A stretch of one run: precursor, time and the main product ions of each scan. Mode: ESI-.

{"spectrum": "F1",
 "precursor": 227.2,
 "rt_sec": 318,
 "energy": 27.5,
 "ms2": [[125.0, 1], [209.2, 4], [210.3, 1], [227.2, 100]]}

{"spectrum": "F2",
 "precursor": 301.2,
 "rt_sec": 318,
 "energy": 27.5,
 "ms2": [[203.2, 5], [257.2, 100], [283.2, 3]]}

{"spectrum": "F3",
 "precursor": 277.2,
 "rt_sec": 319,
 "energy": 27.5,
 "ms2": [[179.0, 7], [233.1, 100], [234.3, 10], [257.2, 5], [259.2, 29], [260.3, 5], [275.2, 5]]}

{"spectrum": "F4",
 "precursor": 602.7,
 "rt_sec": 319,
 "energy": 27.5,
 "ms2": [[257.2, 31], [258.2, 5], [276.2, 4], [277.3, 82], [278.2, 15], [301.2, 100], [302.3, 14], [303.2, 3], [433.2, 6]]}

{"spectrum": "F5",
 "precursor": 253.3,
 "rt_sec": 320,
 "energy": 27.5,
 "ms2": [[109.1, 1], [235.2, 20], [236.2, 5], [253.1, 100]]}

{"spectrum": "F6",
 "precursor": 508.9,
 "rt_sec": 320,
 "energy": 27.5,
 "ms2": [[253.2, 100], [254.2, 11]]}

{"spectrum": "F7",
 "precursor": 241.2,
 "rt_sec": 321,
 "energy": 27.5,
 "ms2": [[223.2, 6], [224.1, 1], [241.2, 100]]}

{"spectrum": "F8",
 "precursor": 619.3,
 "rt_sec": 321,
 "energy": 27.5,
 "ms2": [[223.1, 4], [241.0, 33], [259.2, 10], [303.3, 100], [304.3, 18], [315.0, 44], [316.1, 5], [439.2, 66], [440.2, 14]]}

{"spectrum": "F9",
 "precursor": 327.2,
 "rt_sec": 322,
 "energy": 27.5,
 "ms2": [[191.1, 10], [283.2, 100]]}

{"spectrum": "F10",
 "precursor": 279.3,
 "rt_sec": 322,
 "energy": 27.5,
 "ms2": [[259.2, 4], [261.2, 100], [262.2, 16], [279.4, 3]]}

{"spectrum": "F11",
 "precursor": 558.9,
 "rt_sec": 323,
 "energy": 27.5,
 "ms2": [[254.5, 4], [279.4, 6], [280.2, 4], [329.4, 13], [427.3, 100], [428.4, 18], [461.5, 4], [473.5, 3], [483.5, 10], [484.6, 4], [525.6, 4], [539.2, 3]]}

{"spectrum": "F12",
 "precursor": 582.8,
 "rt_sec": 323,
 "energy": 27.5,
 "ms2": [[279.2, 100], [280.3, 11]]}

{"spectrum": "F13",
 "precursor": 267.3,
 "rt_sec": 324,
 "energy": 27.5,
 "ms2": [[110.8, 2], [249.2, 65], [250.2, 11], [267.2, 100]]}

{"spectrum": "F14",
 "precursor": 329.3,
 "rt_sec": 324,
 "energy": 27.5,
 "ms2": [[231.3, 8], [285.2, 100], [286.3, 6], [311.2, 5]]}

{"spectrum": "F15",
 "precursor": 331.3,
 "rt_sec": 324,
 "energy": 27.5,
 "ms2": [[232.2, 7], [285.6, 16], [286.3, 100], [287.3, 11], [312.2, 5], [313.3, 43], [314.3, 10]]}

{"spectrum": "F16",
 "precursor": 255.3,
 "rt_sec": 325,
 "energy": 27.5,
 "ms2": [[237.2, 11], [238.4, 2], [255.3, 100]]}

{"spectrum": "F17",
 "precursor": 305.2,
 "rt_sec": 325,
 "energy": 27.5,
 "ms2": [[207.2, 5], [260.2, 3], [261.3, 100], [262.3, 4], [286.5, 5], [287.2, 28], [288.3, 5], [303.2, 7]]}

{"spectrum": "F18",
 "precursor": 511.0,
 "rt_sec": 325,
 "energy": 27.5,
 "ms2": [[153.0, 34], [221.1, 7], [223.1, 13], [227.1, 93], [243.3, 12], [245.1, 25], [248.1, 11], [267.6, 9], [281.2, 37], [282.6, 77], [283.6, 56], [284.3, 100], [293.6, 10], [308.6, 15], [337.4, 6], [349.1, 54], [370.5, 18], [373.3, 9], [381.1, 35], [383.6, 13], [394.4, 11], [413.1, 12], [423.8, 31], [435.0, 8], [468.3, 21], [476.6, 17], [478.6, 48], [479.6, 50], [480.3, 20], [484.0, 18], [492.5, 31], [493.3, 60], [495.0, 11], [496.4, 78], [508.9, 11], [511.0, 16]]}

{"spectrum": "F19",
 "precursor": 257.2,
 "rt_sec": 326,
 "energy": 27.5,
 "ms2": [[238.2, 99], [239.1, 5], [257.4, 100]]}

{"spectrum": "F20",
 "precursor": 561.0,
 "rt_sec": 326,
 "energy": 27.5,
 "ms2": [[255.4, 4], [279.2, 11], [281.2, 5], [297.4, 4], [427.4, 100], [428.5, 45], [429.5, 17]]}

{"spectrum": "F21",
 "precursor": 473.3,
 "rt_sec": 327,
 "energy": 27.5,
 "ms2": [[205.2, 61], [206.2, 8], [267.1, 14], [268.2, 3], [401.3, 3], [416.2, 4], [443.3, 13], [444.4, 4], [457.3, 76], [458.4, 60], [459.5, 11], [473.3, 100]]}

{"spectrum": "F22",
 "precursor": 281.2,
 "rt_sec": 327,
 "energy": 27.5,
 "ms2": [[97.0, 9], [183.2, 3], [263.3, 100], [264.3, 19], [281.2, 92]]}

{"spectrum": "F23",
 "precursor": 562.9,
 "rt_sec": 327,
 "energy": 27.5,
 "ms2": [[254.2, 21], [279.2, 18], [280.3, 9], [281.3, 25], [282.3, 18], [293.3, 9], [297.4, 26], [299.3, 13], [309.4, 8], [325.2, 37], [337.7, 7], [338.4, 6], [339.6, 16], [364.5, 16], [392.4, 14], [414.4, 8], [427.4, 50], [428.6, 35], [429.5, 100], [430.5, 27], [435.5, 10], [449.5, 13], [472.5, 8], [477.5, 18], [501.5, 7], [514.6, 18], [516.0, 11], [518.4, 13], [519.3, 13], [520.6, 7], [531.9, 12], [532.5, 34], [533.4, 28], [543.5, 18], [545.5, 13], [547.5, 39]]}

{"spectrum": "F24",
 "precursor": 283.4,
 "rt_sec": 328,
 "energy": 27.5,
 "ms2": [[112.2, 3], [264.2, 100], [265.3, 28], [283.3, 9]]}

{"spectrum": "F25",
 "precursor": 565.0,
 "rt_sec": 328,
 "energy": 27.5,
 "ms2": [[281.3, 100], [282.3, 19]]}

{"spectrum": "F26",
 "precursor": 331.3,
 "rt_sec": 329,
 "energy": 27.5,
 "ms2": [[287.2, 19], [313.2, 100], [314.3, 24], [331.2, 5]]}

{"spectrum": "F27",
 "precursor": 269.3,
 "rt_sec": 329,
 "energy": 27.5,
 "ms2": [[251.3, 36], [252.2, 8], [269.2, 100]]}

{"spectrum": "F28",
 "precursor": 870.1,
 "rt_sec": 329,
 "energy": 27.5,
 "ms2": [[723.4, 27], [749.5, 47], [750.4, 10], [793.5, 7], [808.4, 100]]}

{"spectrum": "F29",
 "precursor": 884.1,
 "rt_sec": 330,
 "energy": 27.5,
 "ms2": [[256.1, 3], [269.5, 10], [305.3, 9], [341.2, 20], [357.3, 5], [499.7, 9], [525.7, 4], [561.1, 12], [577.5, 10], [586.0, 6], [601.5, 11], [602.8, 12], [604.4, 10], [619.2, 6], [704.9, 3], [718.2, 7], [721.7, 4], [735.3, 41], [764.6, 6], [783.4, 6], [794.3, 11], [794.9, 10], [802.9, 12], [806.6, 10], [808.4, 56], [820.5, 100], [821.5, 32], [822.6, 13], [840.0, 6], [863.5, 6], [866.0, 11], [874.2, 14]]}

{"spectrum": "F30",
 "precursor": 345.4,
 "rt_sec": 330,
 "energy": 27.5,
 "ms2": [[313.3, 100], [314.2, 22], [331.3, 5]]}

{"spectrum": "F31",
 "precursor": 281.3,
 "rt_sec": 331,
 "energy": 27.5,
 "ms2": [[261.4, 6], [262.5, 19], [263.3, 100], [264.2, 17], [281.2, 74]]}

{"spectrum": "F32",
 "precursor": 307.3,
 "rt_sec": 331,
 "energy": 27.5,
 "ms2": [[271.1, 4], [287.2, 7], [289.2, 100], [290.2, 21]]}

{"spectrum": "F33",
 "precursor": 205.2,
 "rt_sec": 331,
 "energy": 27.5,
 "ms2": [[189.1, 5], [190.1, 1], [205.1, 100]]}

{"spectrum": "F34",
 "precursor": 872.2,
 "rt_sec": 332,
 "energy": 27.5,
 "ms2": [[723.4, 31], [724.4, 12], [749.5, 42], [750.5, 29], [751.5, 6], [793.4, 6], [794.5, 5], [807.9, 12], [808.5, 100], [809.5, 45]]}

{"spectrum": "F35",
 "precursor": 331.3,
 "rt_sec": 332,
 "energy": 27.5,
 "ms2": [[313.3, 100], [314.2, 23], [331.3, 5]]}

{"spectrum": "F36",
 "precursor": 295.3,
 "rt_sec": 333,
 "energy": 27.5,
 "ms2": [[169.9, 4], [183.2, 5], [195.0, 4], [196.0, 3], [221.9, 4], [223.3, 4], [225.2, 4], [237.2, 9], [239.2, 5], [247.0, 4], [251.0, 8], [267.2, 5], [277.3, 100], [278.2, 5], [279.1, 5], [280.2, 4], [295.3, 81]]}

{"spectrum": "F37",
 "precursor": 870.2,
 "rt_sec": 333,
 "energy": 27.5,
 "ms2": [[723.5, 29], [749.5, 42], [750.4, 12], [793.4, 8], [808.4, 100]]}

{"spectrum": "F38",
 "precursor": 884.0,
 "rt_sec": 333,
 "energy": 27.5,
 "ms2": [[306.2, 9], [311.5, 5], [393.2, 5], [475.5, 4], [499.9, 5], [550.9, 3], [552.0, 12], [576.6, 8], [583.3, 11], [585.7, 5], [598.4, 5], [603.0, 3], [604.3, 5], [705.2, 6], [713.0, 9], [713.7, 4], [735.1, 17], [735.8, 17], [736.7, 7], [749.3, 27], [752.3, 12], [760.6, 10], [761.6, 13], [772.8, 7], [790.4, 4], [794.8, 8], [805.9, 7], [808.7, 38], [809.5, 5], [820.5, 100], [821.3, 4], [822.4, 18], [840.8, 14], [841.8, 4], [863.2, 8]]}

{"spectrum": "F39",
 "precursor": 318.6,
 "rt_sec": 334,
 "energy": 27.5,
 "ms2": [[273.2, 30], [285.3, 5], [288.9, 7], [297.6, 37], [298.5, 100], [299.6, 15], [318.5, 6]]}

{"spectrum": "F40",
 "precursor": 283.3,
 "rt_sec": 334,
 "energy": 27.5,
 "ms2": [[82.9, 11], [122.8, 4], [139.2, 2], [155.1, 11], [173.9, 8], [199.1, 6], [211.2, 3], [214.5, 3], [237.2, 2], [240.2, 7], [263.7, 9], [264.7, 25], [265.3, 69], [266.3, 23], [267.1, 5], [283.3, 100]]}

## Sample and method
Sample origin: Rattus norvegicus
Mass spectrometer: Thermo Q Exactive Orbitrap
Study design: Study of cerebral metabolite pools in rat brain after acute cocaine injection and after withdrawal following repeated cocaine, compared with controls.
Sample: method: negative mode, reversed phase C18-PFP; material: brain tissue; chromatography: Reversed phase; ACE Excel 2 C18-PFP (100 x 2.1mm, 2um)
Study: Cocaine administration and withdrawal
Accession: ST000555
